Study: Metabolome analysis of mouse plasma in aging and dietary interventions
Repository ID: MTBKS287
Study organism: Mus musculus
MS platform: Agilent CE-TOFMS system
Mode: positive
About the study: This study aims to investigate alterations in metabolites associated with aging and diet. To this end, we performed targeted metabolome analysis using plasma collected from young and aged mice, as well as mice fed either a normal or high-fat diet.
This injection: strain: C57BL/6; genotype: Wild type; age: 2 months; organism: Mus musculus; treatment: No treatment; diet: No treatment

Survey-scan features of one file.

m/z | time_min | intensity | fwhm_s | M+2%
66.639 | 40.78 | 4.3e3 | 7 | -
107.069 | 40.78 | 3.7e3 | 8 | -
64.020 | 40.78 | 2.4e3 | 17 | -
165.008 | 40.79 | 2.8e3 | 4 | -
311.254 | 40.82 | 4.7e3 | 57 | -
66.832 | 40.83 | 3.5e3 | 5 | -
297.245 | 40.83 | 2.5e3 | 7 | -
67.030 | 40.85 | 3.1e3 | 9 | -
67.195 | 40.88 | 3.1e3 | 7 | -
66.253 | 40.89 | 7.2e3 | 5 | -
125.039 | 40.89 | 3.0e3 | 14 | -
165.008 | 40.90 | 2.7e3 | 11 | -
385.291 | 40.90 | 2.4e3 | 7 | -
183.216 | 40.91 | 2.3e3 | 8 | -
101.013 | 40.92 | 2.8e3 | 3 | -
66.168 | 40.93 | 1.2e4 | 7 | -
67.025 | 40.93 | 3.2e3 | 5 | -
129.029 | 40.95 | 1.3e4 | 11 | -
68.020 | 40.98 | 4.0e3 | 15 | -
297.238 | 40.98 | 2.9e3 | 8 | -
68.071 | 40.98 | 2.6e3 | 10 | -
251.074 | 40.99 | 2.5e3 | 7 | -
64.020 | 41.00 | 2.6e3 | 25 | -
267.228 | 41.00 | 2.4e3 | 7 | -
66.160 | 41.01 | 1.2e4 | 4 | -
487.365 | 41.01 | 3.1e3 | 13 | -
129.033 | 41.02 | 1.2e4 | 3 | -
116.996 | 41.02 | 4.7e3 | 18 | -
385.298 | 41.02 | 2.4e3 | 9 | -
66.860 | 41.05 | 3.4e3 | 7 | -
487.358 | 41.07 | 3.2e3 | 15 | -
67.219 | 41.08 | 2.9e3 | 6 | -
64.984 | 41.08 | 2.7e3 | 5 | -
67.531 | 41.08 | 2.3e3 | 5 | -
66.000 | 41.10 | 8.5e3 | 5 | -
267.234 | 41.10 | 2.5e3 | 33 | -
195.028 | 41.10 | 2.3e3 | 38 | -
251.080 | 41.10 | 2.2e3 | 23 | -
67.347 | 41.12 | 2.4e3 | 7 | -
355.281 | 41.13 | 5.8e3 | 61 | -
